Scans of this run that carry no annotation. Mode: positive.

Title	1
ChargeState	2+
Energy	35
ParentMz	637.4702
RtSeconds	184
Ion m/z  rel_int
133.086  100
177.112  75
173.463  74
221.139  47
199.126  33
1036.772  28
173.454  28
243.152  27
117.091  23
341.343  23

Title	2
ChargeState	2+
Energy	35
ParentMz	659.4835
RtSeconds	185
Ion m/z  rel_int
133.086  100
173.463  87
177.112  50
221.139  38
173.454  21
117.091  16
199.125  15
341.342  13
784.490  13
131.070  12

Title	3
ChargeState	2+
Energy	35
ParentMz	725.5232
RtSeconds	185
Ion m/z  rel_int
173.457  100
133.086  81
537.379  54
467.374  48
453.250  47
177.113  24
221.139  16
173.467  15
663.486  15
479.374  12

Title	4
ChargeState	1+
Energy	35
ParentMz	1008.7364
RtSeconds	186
Ion m/z  rel_int
277.217  100
133.086  93
275.200  84
968.043  81
175.148  72
362.683  68
524.878  66
487.286  61
690.075  61
450.884  58

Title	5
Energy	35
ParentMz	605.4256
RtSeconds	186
Ion m/z  rel_int
605.426  100
587.469  5
311.259  3
482.249  3
451.842  3
348.940  3
445.783  2
547.225  2
210.754  2
224.915  2

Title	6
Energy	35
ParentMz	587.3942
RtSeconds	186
Ion m/z  rel_int
587.394  100
249.111  6
89.060  5
133.086  5
415.354  3
555.213  3
514.430  3
113.854  2
558.303  2
193.185  2

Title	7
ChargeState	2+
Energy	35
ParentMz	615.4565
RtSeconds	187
Ion m/z  rel_int
133.086  100
173.457  79
177.112  38
173.467  15
134.089  15
283.176  11
472.789  10
785.486  10
607.442  10
221.138  10

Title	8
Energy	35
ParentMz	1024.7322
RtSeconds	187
Ion m/z  rel_int
649.416  100
873.835  88
175.873  86
757.242  84
579.106  80
256.730  78
109.101  71
230.113  71
119.086  68
175.148  64

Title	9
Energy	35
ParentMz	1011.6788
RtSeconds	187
Ion m/z  rel_int
1011.675  100
749.905  17
532.408  17
708.671  14
109.101  13
272.062  12
133.086  11
161.096  11
107.086  11
145.973  11

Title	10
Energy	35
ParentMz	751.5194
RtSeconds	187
Ion m/z  rel_int
751.521  100
691.439  5
184.074  5
661.469  3
241.215  3
297.019  2
238.183  2
235.074  2
101.052  1
93.070  1

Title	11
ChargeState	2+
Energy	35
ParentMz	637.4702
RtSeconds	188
Ion m/z  rel_int
133.086  100
173.459  72
177.112  48
221.138  32
117.091  18
603.463  16
993.751  15
740.463  12
178.116  11
199.125  10

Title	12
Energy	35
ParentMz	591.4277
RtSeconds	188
Ion m/z  rel_int
591.426  100
461.270  21
493.219  20
94.958  19
95.032  16

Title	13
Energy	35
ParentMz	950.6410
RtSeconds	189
Ion m/z  rel_int
259.170  100
203.107  12
603.463  11
95.086  7
619.454  5
287.732  5
741.573  5
161.133  4
149.096  4
163.112  4

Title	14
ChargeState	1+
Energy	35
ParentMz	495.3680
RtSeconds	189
Ion m/z  rel_int
495.367  100
107.981  2
73.065  2
71.893  2
243.916  2
75.034  2

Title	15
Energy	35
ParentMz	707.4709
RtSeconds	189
Ion m/z  rel_int
461.254  100
519.370  94
451.233  71
577.372  66
225.111  59
352.177  49
691.129  46
585.534  45
490.734  44
121.137  44

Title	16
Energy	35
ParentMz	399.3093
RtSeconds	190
Ion m/z  rel_int
399.310  100
171.795  5
161.073  5
129.055  5
201.218  4

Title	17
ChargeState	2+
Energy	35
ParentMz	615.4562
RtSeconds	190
Ion m/z  rel_int
173.463  100
133.086  42
173.454  24
177.112  22
348.717  7
117.091  7
764.691  7
724.913  7
556.891  7
511.678  6

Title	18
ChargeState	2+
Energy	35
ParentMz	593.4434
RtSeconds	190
Ion m/z  rel_int
133.086  100
173.464  56
177.112  50
173.455  43
221.139  15
178.116  14
134.089  13
117.091  12
785.501  10
694.478  9

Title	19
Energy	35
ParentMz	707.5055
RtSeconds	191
Ion m/z  rel_int
707.497  100
577.371  2
160.153  2
563.492  2
281.117  2
537.396  2
381.192  2
119.960  2

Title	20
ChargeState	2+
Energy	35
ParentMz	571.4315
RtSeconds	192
Ion m/z  rel_int
133.086  100
173.460  58
177.112  58
221.139  33
134.090  16
428.764  15
117.091  13
221.640  13
178.116  11
555.440  10

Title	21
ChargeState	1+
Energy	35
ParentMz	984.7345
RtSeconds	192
Ion m/z  rel_int
109.101  100
238.007  86
750.058  83
329.851  71
210.096  69
267.229  69
119.086  59
101.128  50
101.983  45
97.101  45

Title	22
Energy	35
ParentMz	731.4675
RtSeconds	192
Ion m/z  rel_int
89.060  100
249.112  93
605.482  75
133.087  73
184.074  69
650.511  60
117.892  55
455.949  54
196.134  49
93.119  41

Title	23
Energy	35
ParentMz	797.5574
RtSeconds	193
Ion m/z  rel_int
797.551  100
399.047  23
192.940  20
150.878  20
95.086  20
112.085  18
89.060  15
92.106  12
93.032  11

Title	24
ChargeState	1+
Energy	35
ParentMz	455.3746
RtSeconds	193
Ion m/z  rel_int
297.081  100
259.294  95
329.310  90
116.898  88
206.981  87
193.022  83

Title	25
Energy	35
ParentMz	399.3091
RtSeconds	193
Ion m/z  rel_int
399.310  100
265.273  6
71.086  5
307.102  5
370.404  5
361.403  5
122.981  5
167.874  5
215.110  4
83.012  4

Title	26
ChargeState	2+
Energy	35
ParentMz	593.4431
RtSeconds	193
Ion m/z  rel_int
133.086  100
173.456  70
177.112  54
173.465  32
221.139  28
450.777  21
341.344  17
199.126  17
635.388  15
243.152  15

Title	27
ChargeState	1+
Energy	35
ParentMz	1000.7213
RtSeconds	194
Ion m/z  rel_int
1000.715  100
912.628  7
277.217  7
571.498  6
109.101  6
807.204  6
300.104  6
700.968  6
657.434  6
939.815  6

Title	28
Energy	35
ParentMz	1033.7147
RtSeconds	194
Ion m/z  rel_int
1033.714  100
732.152  22
490.279  19
600.629  18
235.129  17
224.251  16
252.214  16
110.128  11
115.954  10

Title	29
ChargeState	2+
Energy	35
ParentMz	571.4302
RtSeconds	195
Ion m/z  rel_int
133.086  100
173.457  55
177.112  40
173.466  18
221.139  11
723.441  9
904.693  9
265.166  9
243.152  8
679.413  8

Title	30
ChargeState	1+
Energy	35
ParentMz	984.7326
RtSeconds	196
Ion m/z  rel_int
984.721  100
480.707  9
945.990  8
273.186  8
621.474  7
109.101  7
131.086  6
144.938  5
147.824  5
107.085  5

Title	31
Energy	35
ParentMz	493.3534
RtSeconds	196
Ion m/z  rel_int
493.352  100
89.060  14
109.101  8
190.059  8
451.184  8
360.918  8
180.912  7
125.142  7
136.014  7
256.893  7

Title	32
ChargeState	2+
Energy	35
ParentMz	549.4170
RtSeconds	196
Ion m/z  rel_int
133.086  100
173.462  59
177.112  52
147.360  32
221.139  25
147.379  16
147.350  14
117.091  13
385.369  12
147.340  12

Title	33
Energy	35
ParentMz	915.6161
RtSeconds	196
Ion m/z  rel_int
915.615  100
904.824  10
326.264  10
228.131  10
401.484  9
439.045  9
242.043  9
587.548  9
647.327  9
602.180  8

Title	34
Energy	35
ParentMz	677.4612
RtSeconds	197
Ion m/z  rel_int
677.459  100
313.273  4
489.354  4
227.127  3
468.377  3
314.278  3
484.370  3
97.101  2
616.537  2
95.086  2

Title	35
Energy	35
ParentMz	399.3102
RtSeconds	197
Ion m/z  rel_int
399.309  100
265.273  6
211.025  4
173.096  3
71.085  3
387.105  3
96.000  3

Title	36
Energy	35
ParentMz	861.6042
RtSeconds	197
Ion m/z  rel_int
861.613  100
133.086  5
184.074  5
579.367  4
843.599  4
844.650  4
731.478  4
745.484  3
673.506  3
674.511  3

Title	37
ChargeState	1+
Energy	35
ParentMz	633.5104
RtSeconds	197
Ion m/z  rel_int
617.513  100
597.993  97
547.400  87
297.788  85
455.048  79
624.560  78
139.070  77
431.190  77
275.335  75

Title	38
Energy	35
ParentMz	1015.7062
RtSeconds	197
Ion m/z  rel_int
1015.704  100
927.616  14
885.580  4
997.702  4
685.470  4
441.714  4
197.248  3
912.036  3
279.037  3
298.918  3

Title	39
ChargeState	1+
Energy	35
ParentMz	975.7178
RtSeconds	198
Ion m/z  rel_int
975.716  100
645.475  9
293.212  6
628.470  6
277.218  6
646.480  6
721.491  5
854.904  4
851.335  3
894.845  3

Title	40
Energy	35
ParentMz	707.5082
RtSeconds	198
Ion m/z  rel_int
707.501  100
619.421  10
589.411  4
533.384  4
339.290  2
341.136  2
104.954  2
190.866  2
93.070  2
240.980  2

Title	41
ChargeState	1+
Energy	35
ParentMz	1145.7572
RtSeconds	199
Ion m/z  rel_int
1145.765  100
996.597  6
665.499  6
288.862  6
290.815  6
282.012  5
203.167  5
143.113  4
116.098  4
147.923  4

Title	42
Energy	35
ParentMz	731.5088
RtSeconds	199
Ion m/z  rel_int
731.512  100
89.108  22
89.060  20
184.074  15
133.087  10
364.401  9
579.034  9
612.689  9
563.655  8
287.913  8

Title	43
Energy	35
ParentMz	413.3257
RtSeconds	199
Ion m/z  rel_int
413.326  100
368.317  10
130.086  9
70.065  5
257.923  4
96.098  4
143.019  3
126.073  3
240.771  3
133.923  3

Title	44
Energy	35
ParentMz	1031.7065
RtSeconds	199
Ion m/z  rel_int
1031.707  100
943.613  21
992.591  14
912.954  14
547.551  12
847.516  12
969.762  11
350.874  10
163.879  8

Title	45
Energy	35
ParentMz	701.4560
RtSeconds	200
Ion m/z  rel_int
666.473  100
227.129  63
95.086  56
89.060  55
339.292  50
340.297  48
133.087  46
83.086  45
109.102  45
365.236  38

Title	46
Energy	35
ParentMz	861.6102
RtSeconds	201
Ion m/z  rel_int
861.604  100
184.074  11
133.086  10
731.219  8
177.113  7
299.761  7
368.042  7
563.013  6
477.360  6
496.874  6

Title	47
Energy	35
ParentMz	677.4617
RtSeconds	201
Ion m/z  rel_int
677.459  100
590.488  12
227.128  8
109.101  5
311.085  4
360.719  4
448.320  4
602.355  4
243.175  4
313.278  4

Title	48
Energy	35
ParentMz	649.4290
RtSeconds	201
Ion m/z  rel_int
463.315  100
81.070  50
293.058  49
341.046  48
631.497  47
177.859  45
171.050  43
101.902  42

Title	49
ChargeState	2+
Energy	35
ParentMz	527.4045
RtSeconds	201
Ion m/z  rel_int
133.086  100
173.457  73
177.112  47
339.290  23
384.238  22
221.139  20
635.385  16
173.466  16
493.392  16
243.153  13

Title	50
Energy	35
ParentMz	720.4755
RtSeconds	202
Ion m/z  rel_int
720.484  100
184.075  20
583.357  7
384.378  7
227.130  7
419.250  7
222.188  6
145.921  6

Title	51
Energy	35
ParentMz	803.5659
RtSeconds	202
Ion m/z  rel_int
803.564  100
508.410  12
743.063  10
606.199  9
199.153  9
588.289  9
277.214  9
550.380  9
385.324  9
262.859  9

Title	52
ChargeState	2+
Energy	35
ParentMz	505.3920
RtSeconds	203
Ion m/z  rel_int
133.086  100
177.112  60
362.223  37
221.139  35
173.458  29
199.126  21
547.334  19
591.360  17
652.414  14
503.309  14

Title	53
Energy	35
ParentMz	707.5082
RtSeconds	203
Ion m/z  rel_int
707.500  100
619.422  8
689.498  3
368.915  3
281.137  3
446.375  3
626.459  3
321.332  2
453.480  2
109.849  2

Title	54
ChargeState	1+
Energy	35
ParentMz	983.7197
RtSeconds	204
Ion m/z  rel_int
983.721  100
685.469  6
503.375  6
687.483  6
289.181  4
719.478  4
413.874  4
634.570  4
410.069  4
450.505  3

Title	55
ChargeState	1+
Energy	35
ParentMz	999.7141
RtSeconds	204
Ion m/z  rel_int
999.712  100
869.573  5
883.591  5
911.622  3
685.466  3
687.482  2
295.062  2
669.472  2
619.637  2
717.460  2

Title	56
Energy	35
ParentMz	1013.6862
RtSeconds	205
Ion m/z  rel_int
1013.686  100
925.603  8
109.101  5
793.091  5
253.184  5
190.789  4
706.898  4
529.601  4
734.914  4
323.244  4

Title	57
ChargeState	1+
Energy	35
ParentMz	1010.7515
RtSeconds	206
Ion m/z  rel_int
277.217  100
109.101  91
337.275  69
491.373  63
145.101  54
960.429  52
521.390  49
737.752  46
611.463  46
105.070  45

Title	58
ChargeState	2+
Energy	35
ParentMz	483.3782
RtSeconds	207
Ion m/z  rel_int
133.086  100
340.211  44
177.112  42
173.459  30
221.139  27
466.384  24
283.176  18
547.335  14
503.308  14
199.126  13

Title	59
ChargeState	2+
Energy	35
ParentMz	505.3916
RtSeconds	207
Ion m/z  rel_int
133.086  100
177.112  59
221.139  38
362.224  36
173.455  36
173.465  32
199.126  19
362.725  15
635.387  15
503.308  13

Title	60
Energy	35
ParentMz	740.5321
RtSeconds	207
Ion m/z  rel_int
339.291  100
441.251  87
227.128  79
705.495  77
547.466  52
121.102  50
109.101  48
207.783  46
244.068  46
140.898  41

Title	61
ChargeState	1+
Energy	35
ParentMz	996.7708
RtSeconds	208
Ion m/z  rel_int
911.623  100
883.594  45
717.456  42
981.701  42
111.082  36
338.008  34
710.448  32
300.120  31
580.351  31
111.078  30

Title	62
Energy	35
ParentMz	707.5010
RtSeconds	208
Ion m/z  rel_int
707.502  100
619.422  6
631.944  3
214.216  3

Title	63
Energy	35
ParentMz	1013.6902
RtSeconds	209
Ion m/z  rel_int
1013.691  100
772.261  6
408.228  6
444.659  6
169.855  5
282.012  5
121.102  4

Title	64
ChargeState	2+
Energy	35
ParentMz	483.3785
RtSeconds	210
Ion m/z  rel_int
133.086  100
177.112  46
466.384  41
173.462  35
340.210  25
283.176  22
221.139  20
503.309  19
199.126  19
284.179  16

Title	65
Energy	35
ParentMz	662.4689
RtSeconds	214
Ion m/z  rel_int
662.470  100
644.496  14
89.060  14
627.461  14
95.086  10
628.360  10
570.899  9
289.181  9
102.854  8
396.391  8

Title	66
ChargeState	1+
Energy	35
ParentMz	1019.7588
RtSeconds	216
Ion m/z  rel_int
275.202  100
879.196  97
151.112  94
627.471  89
354.708  85
483.184  84
275.844  83
277.217  71
184.088  68
159.117  65

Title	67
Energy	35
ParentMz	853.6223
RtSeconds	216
Ion m/z  rel_int
109.101  100
95.086  67
170.118  66
479.725  66
275.202  65
119.086  58
473.138  58
268.175  56
646.197  56
570.592  56

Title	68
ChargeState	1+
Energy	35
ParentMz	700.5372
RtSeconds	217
Ion m/z  rel_int
227.130  100
229.145  85
505.393  83
339.291  70
700.542  68
89.060  65
83.086  63
125.097  61
109.102  61
665.500  55

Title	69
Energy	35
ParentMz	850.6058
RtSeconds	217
Ion m/z  rel_int
850.608  100
95.086  27
507.369  27
227.128  26
832.632  22
277.217  21
571.481  19
503.374  18
109.101  18
125.096  17

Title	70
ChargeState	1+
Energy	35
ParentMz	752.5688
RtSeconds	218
Ion m/z  rel_int
577.068  100
150.073  83
89.060  71
93.070  66
109.101  61
108.020  56
104.127  53
94.930  49
94.068  49
89.085  43

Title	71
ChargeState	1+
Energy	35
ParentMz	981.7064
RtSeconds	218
Ion m/z  rel_int
981.701  100
893.614  11
669.470  7
671.484  6
861.616  5
293.019  5
615.501  4
276.206  4
274.887  4
280.721  3

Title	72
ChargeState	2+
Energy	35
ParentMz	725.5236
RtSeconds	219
Ion m/z  rel_int
727.558  100
173.464  96
173.455  59
727.482  42
133.086  18
664.487  17
1102.396  15
1131.019  15
167.018  13
297.083  13

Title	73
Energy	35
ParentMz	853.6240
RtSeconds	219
Ion m/z  rel_int
227.128  100
799.375  87
107.086  87
109.101  82
718.814  77
657.019  77
265.870  76
424.154  74
355.759  73
275.289  71

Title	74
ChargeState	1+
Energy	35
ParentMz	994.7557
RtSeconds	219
Ion m/z  rel_int
994.741  100
275.200  72
277.216  59
631.492  50
720.353  47
867.206  45
107.086  39
663.328  35
615.503  35
135.117  34

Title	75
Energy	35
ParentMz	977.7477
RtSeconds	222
Ion m/z  rel_int
647.485  100
630.485  65
277.217  64
643.469  53
294.216  53
293.212  51
454.177  46
557.927  42
266.247  40
611.472  39

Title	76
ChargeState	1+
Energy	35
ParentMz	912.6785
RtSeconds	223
Ion m/z  rel_int
912.666  100
565.410  54
580.073  30
133.101  30
708.225  30
451.121  29
306.343  28
292.095  26
194.164  25
260.258  24

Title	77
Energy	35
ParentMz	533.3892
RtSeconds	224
Ion m/z  rel_int
533.391  100
133.086  59
89.060  53
498.389  30
174.097  25
85.101  23
117.091  22
516.365  21
378.724  20

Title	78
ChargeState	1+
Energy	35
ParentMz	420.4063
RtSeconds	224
Ion m/z  rel_int
71.086  100
85.101  94
149.024  84
282.280  45
237.164  43
372.216  29
227.150  28
231.234  27
175.176  26

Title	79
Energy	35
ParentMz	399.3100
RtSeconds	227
Ion m/z  rel_int
399.309  100
129.055  2
296.296  1
71.085  1
389.714  1
308.732  1
85.101  1
199.114  1
299.051  1
168.883  1

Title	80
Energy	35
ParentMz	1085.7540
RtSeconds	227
Ion m/z  rel_int
1085.757  100
346.947  3
233.240  3
320.829  2
211.872  2
181.981  2
213.111  2
129.997  2
152.946  2

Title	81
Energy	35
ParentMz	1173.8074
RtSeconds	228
Ion m/z  rel_int
1173.807  100
1080.507  2
616.503  2
428.125  2
282.799  2
413.843  2
379.346  2
150.093  1
140.085  1
109.110  1

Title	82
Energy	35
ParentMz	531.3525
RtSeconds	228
Ion m/z  rel_int
531.352  100
363.163  10
178.060  7
171.145  7
180.235  7
71.060  7
342.803  6
75.903  6
79.937  6
139.150  6

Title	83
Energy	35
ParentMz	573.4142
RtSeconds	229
Ion m/z  rel_int
573.414  100
317.209  5
233.077  4
520.446  4
89.060  3
261.147  3
373.236  3
293.211  2
343.917  2
487.228  2

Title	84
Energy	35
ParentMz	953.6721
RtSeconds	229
Ion m/z  rel_int
953.675  100
641.443  3
95.086  3
277.217  2
533.973  2
184.201  2
251.243  2
105.966  2
105.963  1
127.958  1

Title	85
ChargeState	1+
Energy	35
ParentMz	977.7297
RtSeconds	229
Ion m/z  rel_int
977.727  100
647.487  16
721.488  11
353.231  5
109.101  1

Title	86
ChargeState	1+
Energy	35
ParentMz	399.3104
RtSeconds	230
Ion m/z  rel_int
399.309  100
129.055  2
101.060  1
296.295  1
258.258  1
242.104  1
184.790  1
325.069  1
115.963  1
81.070  1

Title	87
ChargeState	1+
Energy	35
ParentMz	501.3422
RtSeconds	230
Ion m/z  rel_int
501.341  100
483.407  8
319.138  4
443.336  3
150.814  2
210.206  2
148.984  2
229.912  2
194.814  2
317.719  2

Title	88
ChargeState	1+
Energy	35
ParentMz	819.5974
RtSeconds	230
Ion m/z  rel_int
819.595  100
563.356  10
647.487  9
353.231  5
184.074  3
489.357  2
91.068  2
91.065  1
467.373  1
109.101  1

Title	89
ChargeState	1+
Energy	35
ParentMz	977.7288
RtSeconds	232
Ion m/z  rel_int
977.726  100
647.487  13
721.488  12
353.231  4
109.101  1
277.217  1
959.708  1
450.748  1

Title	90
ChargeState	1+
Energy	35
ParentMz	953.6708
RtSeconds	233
Ion m/z  rel_int
953.674  100
95.086  3
109.101  3
643.459  2
293.211  2
587.471  2
772.588  2
909.098  2
105.966  2
585.306  2

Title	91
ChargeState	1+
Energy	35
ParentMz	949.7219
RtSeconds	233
Ion m/z  rel_int
293.211  100
133.086  81
289.180  68
644.321  59
596.733  58
571.739  57
529.112  56
814.393  55
430.820  51
494.788  49

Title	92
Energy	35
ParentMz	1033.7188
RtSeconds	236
Ion m/z  rel_int
1033.724  100
945.636  12
265.846  8
394.951  8
734.898  8
399.105  8
216.825  7
245.084  7
218.176  6
288.314  6

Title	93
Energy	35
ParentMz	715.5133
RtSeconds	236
Ion m/z  rel_int
715.518  100
184.075  11
89.060  8
340.295  7
377.235  5
383.139  5
169.156  5
134.891  5
133.087  5
275.333  5

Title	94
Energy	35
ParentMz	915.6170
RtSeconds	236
Ion m/z  rel_int
915.616  100
615.531  14
764.944  12
392.447  11
725.604  11
850.020  11
313.274  11
109.102  10
217.050  10
211.027  9

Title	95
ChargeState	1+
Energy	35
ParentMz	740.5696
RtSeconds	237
Ion m/z  rel_int
493.389  100
227.128  67
109.101  55
95.086  41
383.243  37
551.428  35
516.694  34
311.294  34
337.275  33
449.137  32

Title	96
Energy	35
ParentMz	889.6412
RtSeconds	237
Ion m/z  rel_int
889.633  100
95.086  7
257.322  6
161.955  6
314.956  6
202.120  6
124.938  6
262.778  6
158.150  5
133.901  5

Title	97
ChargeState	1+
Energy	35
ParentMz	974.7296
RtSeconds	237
Ion m/z  rel_int
719.475  100
645.473  74
293.212  63
647.490  58
957.708  50
351.216  48
109.101  24
591.041  23
901.640  23
734.493  23

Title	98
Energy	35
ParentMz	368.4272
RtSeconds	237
Ion m/z  rel_int
368.427  100
159.117  1
81.070  1
71.086  1
145.101  1

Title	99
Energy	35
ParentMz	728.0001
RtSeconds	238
Ion m/z  rel_int
673.744  100
89.060  94
598.235  85
679.572  81
586.439  76
154.995  76
414.938  73
97.970  65

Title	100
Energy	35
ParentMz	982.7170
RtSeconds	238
Ion m/z  rel_int
589.482  100
277.217  84
109.101  81
275.200  73
811.637  72
121.101  63
107.086  61
384.432  61
944.505  60
489.134  58

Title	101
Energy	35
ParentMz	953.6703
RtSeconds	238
Ion m/z  rel_int
953.673  100
865.586  5
95.086  5
133.086  5
816.563  4
638.004  4
266.204  4
158.964  4
277.216  4
207.812  4

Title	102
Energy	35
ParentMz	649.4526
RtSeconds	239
Ion m/z  rel_int
649.449  100
402.825  8
377.928  8
315.683  8
566.876  7
290.771  7

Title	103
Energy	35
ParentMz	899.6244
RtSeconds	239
Ion m/z  rel_int
899.620  100
95.085  10
170.118  10
424.018  9
109.101  9
311.982  9
289.253  8
142.183  7
107.086  7
93.070  5

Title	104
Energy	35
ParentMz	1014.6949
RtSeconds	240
Ion m/z  rel_int
1014.701  100
603.466  9
133.101  9
850.830  9
467.374  9
217.809  7
489.285  7
225.280  7
203.252  7
224.795  7

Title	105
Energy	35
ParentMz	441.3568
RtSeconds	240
Ion m/z  rel_int
441.357  100
89.060  20
133.086  18
208.097  12
116.992  11
75.024  11
352.725  11
167.090  10
67.981  9

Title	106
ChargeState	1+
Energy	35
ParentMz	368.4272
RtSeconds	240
Ion m/z  rel_int
368.427  100
173.456  1
71.086  1

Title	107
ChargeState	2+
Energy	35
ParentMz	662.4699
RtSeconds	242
Ion m/z  rel_int
662.469  100
173.463  26
173.454  4
204.405  3
1064.465  3
383.519  3
205.388  2
200.617  2
147.613  2
158.921  2

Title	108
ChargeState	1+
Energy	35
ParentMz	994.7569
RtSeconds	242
Ion m/z  rel_int
293.212  100
629.479  88
994.753  82
109.101  80
277.216  77
107.086  69
615.498  67
613.487  64
275.202  63
105.070  63

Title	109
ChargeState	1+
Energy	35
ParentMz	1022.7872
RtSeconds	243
Ion m/z  rel_int
293.211  100
109.101  68
339.291  66
277.217  63
798.041  48
121.101  48
291.196  46
418.467  45
629.473  45
475.099  44

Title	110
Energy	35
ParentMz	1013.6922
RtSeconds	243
Ion m/z  rel_int
1013.694  100
109.101  13
547.017  9
356.284  9
508.372  8
549.461  8
319.884  8
552.869  7
525.086  7
201.005  7

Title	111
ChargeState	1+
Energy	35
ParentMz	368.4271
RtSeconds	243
Ion m/z  rel_int
368.427  100
173.459  4
71.086  1

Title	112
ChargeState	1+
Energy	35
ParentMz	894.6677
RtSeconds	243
Ion m/z  rel_int
95.086  100
109.101  96
227.128  93
121.101  88
375.999  83
721.716  82
847.624  82
565.409  74
349.410  74
810.187  71

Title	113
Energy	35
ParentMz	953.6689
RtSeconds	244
Ion m/z  rel_int
953.671  100
587.466  8
277.216  7
275.201  7
588.475  6
551.429  6
925.251  5
413.293  5
239.233  5
234.107  5

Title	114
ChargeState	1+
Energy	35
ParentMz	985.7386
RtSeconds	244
Ion m/z  rel_int
985.729  100
655.488  6
293.211  5
662.008  5
625.794  4
239.102  4
397.426  4
897.628  4
285.711  4
237.052  4

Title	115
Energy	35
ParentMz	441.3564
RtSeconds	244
Ion m/z  rel_int
441.357  100
89.060  66
71.086  24
179.802  22
262.840  21
72.959  21
73.967  21
157.112  21
209.971  20
376.954  20

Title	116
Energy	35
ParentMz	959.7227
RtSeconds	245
Ion m/z  rel_int
959.713  100
703.476  6
366.067  6
629.474  5
838.842  5
709.070  5
810.218  5
353.230  4
520.750  4
838.288  4

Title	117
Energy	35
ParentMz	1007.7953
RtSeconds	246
Ion m/z  rel_int
524.973  100
614.480  89
378.101  88
632.496  87
118.064  52

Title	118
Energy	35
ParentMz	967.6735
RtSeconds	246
Ion m/z  rel_int
293.213  100
671.486  82
216.153  82
941.190  80
742.812  77
133.086  77
177.112  68
255.174  64
304.906  62
292.200  62

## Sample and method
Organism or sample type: Homo sapiens
MS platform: Obitrap ID-X Tribrid
Decomposition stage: Fresh
Clinical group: deceased body donor
Material: tibial bone
Time: 2-10 days (fresh, pre-placement)
Method: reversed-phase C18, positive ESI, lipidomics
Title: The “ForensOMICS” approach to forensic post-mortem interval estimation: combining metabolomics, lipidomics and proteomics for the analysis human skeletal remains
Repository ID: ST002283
